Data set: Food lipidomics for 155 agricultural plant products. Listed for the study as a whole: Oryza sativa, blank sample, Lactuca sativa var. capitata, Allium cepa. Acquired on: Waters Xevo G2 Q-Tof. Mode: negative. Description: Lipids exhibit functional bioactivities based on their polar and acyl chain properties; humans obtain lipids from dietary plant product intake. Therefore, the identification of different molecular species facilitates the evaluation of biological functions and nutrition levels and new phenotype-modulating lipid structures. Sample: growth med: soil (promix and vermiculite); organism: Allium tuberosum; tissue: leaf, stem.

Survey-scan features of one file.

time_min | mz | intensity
10.55 | 197.805 | 6.2e2
10.55 | 320.715 | 4.9e2
10.55 | 130.041 | 4.6e2
10.56 | 697.484 | 4.0e2
10.56 | 673.467 | 2.5e2
10.57 | 697.473 | 3.4e2
10.57 | 257.813 | 3.0e2
10.57 | 187.939 | 3.6e2
10.57 | 106.041 | 2.5e2
10.58 | 672.480 | 3.1e2
10.59 | 691.434 | 3.0e2
10.59 | 670.447 | 2.7e2
10.59 | 134.035 | 2.3e2
10.60 | 257.820 | 3.0e2
10.60 | 219.951 | 3.0e2
10.60 | 693.451 | 5.8e2
10.60 | 938.529 | 2.4e2
10.61 | 669.453 | 6.6e2
10.61 | 144.878 | 4.0e2
10.61 | 255.821 | 2.3e2
10.62 | 142.882 | 4.8e2
10.62 | 696.477 | 3.4e2
10.62 | 219.849 | 3.7e2
10.63 | 219.845 | 4.2e2
10.63 | 673.481 | 3.0e2
10.64 | 322.718 | 5.0e2
10.64 | 672.472 | 2.6e2
10.65 | 123.056 | 2.6e2
10.65 | 106.040 | 3.0e2
10.65 | 127.052 | 2.0e2
10.66 | 157.937 | 2.4e2
10.66 | 324.965 | 2.2e2
10.66 | 756.445 | 2.1e2
10.66 | 939.536 | 2.3e2
10.67 | 101.932 | 2.3e2
10.68 | 324.711 | 2.4e2
10.68 | 696.476 | 3.1e2
10.68 | 110.037 | 2.3e2
10.68 | 485.281 | 2.2e2
10.68 | 672.454 | 4.9e2
10.69 | 159.981 | 2.9e2
10.69 | 938.543 | 3.3e2
10.70 | 146.964 | 2.7e2
10.70 | 693.452 | 4.6e2
10.70 | 199.809 | 2.3e2
10.70 | 691.435 | 2.3e2
10.72 | 430.632 | 2.7e2
10.72 | 698.485 | 3.3e2
10.73 | 134.039 | 2.7e2
10.73 | 952.505 | 2.6e2
10.74 | 843.588 | 2.0e2
10.74 | 187.943 | 3.1e2
10.75 | 135.048 | 2.2e2
10.75 | 127.050 | 2.0e2
10.76 | 320.720 | 5.9e2
10.76 | 669.449 | 5.5e2
10.76 | 159.974 | 3.1e2
10.77 | 134.036 | 2.5e2
10.77 | 199.803 | 3.5e2
10.77 | 696.469 | 4.3e2
10.77 | 322.718 | 3.3e2
10.78 | 261.892 | 2.9e2
10.78 | 673.484 | 2.4e2
10.79 | 142.879 | 3.8e2
10.79 | 697.474 | 4.1e2
10.79 | 938.532 | 3.9e2
10.79 | 148.053 | 2.4e2
10.80 | 201.960 | 2.4e2
10.81 | 139.053 | 2.3e2
10.81 | 101.932 | 2.0e2
10.81 | 136.053 | 2.8e2
10.81 | 842.603 | 2.5e2
10.82 | 322.714 | 4.6e2
10.82 | 697.489 | 3.2e2
10.82 | 320.714 | 4.8e2
10.82 | 157.931 | 2.0e2
10.82 | 182.839 | 2.4e2
10.82 | 324.706 | 2.0e2
10.83 | 219.845 | 3.5e2
10.83 | 221.842 | 2.8e2
10.83 | 162.840 | 2.2e2
10.83 | 231.931 | 2.9e2
10.83 | 691.434 | 2.8e2
10.84 | 112.999 | 5.4e2
10.84 | 670.449 | 4.7e2
10.84 | 123.056 | 3.6e2
10.84 | 485.278 | 2.8e2
10.85 | 159.977 | 5.0e2
10.85 | 670.465 | 3.6e2
10.86 | 169.878 | 2.3e2
10.87 | 197.809 | 4.6e2
10.87 | 187.942 | 4.1e2
10.87 | 106.041 | 2.8e2
10.87 | 691.425 | 3.4e2
10.87 | 157.935 | 2.2e2
10.88 | 142.881 | 5.6e2
10.88 | 693.462 | 5.2e2
10.88 | 672.469 | 4.0e2
10.89 | 322.722 | 6.7e2
10.89 | 939.555 | 2.2e2
10.89 | 432.630 | 2.2e2
10.89 | 115.921 | 5.0e2
10.89 | 320.718 | 4.1e2
10.90 | 669.454 | 7.9e2
10.90 | 110.038 | 4.3e2
10.91 | 144.885 | 4.3e2
10.91 | 322.713 | 4.1e2
10.91 | 127.038 | 2.5e2
10.92 | 937.527 | 2.8e2
10.92 | 130.042 | 2.2e2
10.92 | 197.808 | 5.3e2
10.92 | 112.995 | 4.2e2
10.92 | 693.450 | 4.1e2
10.92 | 199.808 | 2.2e2
10.92 | 195.810 | 2.3e2
10.92 | 131.033 | 2.2e2
10.93 | 494.110 | 3.0e2
10.93 | 694.463 | 4.8e2
10.93 | 101.936 | 2.3e2
10.94 | 144.880 | 4.8e2
10.95 | 221.842 | 3.4e2
10.95 | 673.475 | 2.4e2
10.95 | 124.051 | 3.4e2
10.96 | 134.036 | 2.8e2
10.96 | 146.963 | 2.2e2
10.96 | 320.718 | 4.5e2
10.96 | 937.568 | 2.5e2
10.97 | 672.471 | 5.3e2
10.97 | 123.060 | 3.7e2
10.97 | 938.554 | 2.8e2
10.97 | 107.025 | 2.0e2
10.97 | 669.454 | 6.4e2
10.98 | 142.884 | 4.4e2
10.98 | 199.802 | 4.0e2
10.98 | 182.836 | 3.9e2
10.99 | 939.551 | 5.5e2
10.99 | 197.808 | 2.7e2
11.00 | 109.040 | 7.7e2
11.00 | 322.713 | 3.3e2
11.00 | 195.805 | 2.1e2
11.01 | 187.945 | 2.2e2
11.01 | 673.487 | 2.0e2
11.02 | 938.533 | 5.7e2
11.02 | 144.882 | 4.9e2
11.02 | 324.717 | 3.7e2
11.02 | 137.011 | 3.7e2
11.02 | 106.042 | 2.1e2
11.02 | 257.819 | 2.1e2
11.02 | 670.462 | 2.0e2
11.03 | 322.718 | 4.9e2
11.03 | 693.440 | 4.2e2
11.04 | 159.974 | 2.3e2
11.04 | 199.807 | 2.6e2
11.05 | 951.510 | 4.4e2
11.05 | 672.473 | 4.0e2
11.05 | 697.470 | 3.8e2
11.05 | 157.931 | 3.7e2
11.06 | 197.805 | 4.2e2
11.06 | 255.819 | 2.1e2
11.06 | 320.714 | 7.4e2
11.06 | 101.933 | 3.0e2
11.07 | 669.444 | 6.1e2
11.07 | 195.810 | 3.8e2
11.07 | 148.054 | 2.7e2
11.07 | 954.546 | 2.4e2
11.08 | 697.482 | 4.7e2
11.08 | 106.043 | 2.0e2
11.08 | 123.055 | 3.3e2
11.09 | 952.522 | 3.2e2
11.09 | 199.805 | 7.0e2
11.09 | 144.879 | 3.6e2
11.09 | 672.474 | 3.0e2
11.09 | 197.808 | 5.1e2
11.10 | 322.716 | 6.5e2
11.11 | 320.715 | 5.2e2
11.11 | 672.463 | 3.8e2
11.12 | 195.812 | 4.8e2
11.12 | 120.057 | 4.5e2
11.13 | 134.034 | 2.7e2
11.13 | 318.718 | 2.1e2
11.13 | 136.052 | 2.9e2
11.14 | 221.845 | 5.9e2
11.14 | 670.444 | 3.3e2
11.14 | 157.934 | 2.2e2
11.14 | 219.840 | 4.8e2
11.14 | 693.449 | 4.3e2
11.14 | 157.054 | 2.9e2
11.15 | 219.847 | 3.1e2
11.15 | 280.918 | 3.0e2
11.15 | 124.051 | 2.3e2
11.15 | 697.479 | 5.1e2
11.16 | 694.459 | 2.7e2
11.16 | 255.816 | 3.0e2
11.16 | 101.934 | 2.3e2
11.16 | 938.538 | 3.7e2
11.17 | 144.879 | 5.4e2
11.17 | 221.838 | 2.2e2
11.18 | 139.005 | 2.4e2
11.18 | 130.037 | 2.0e2
11.18 | 670.452 | 4.6e2
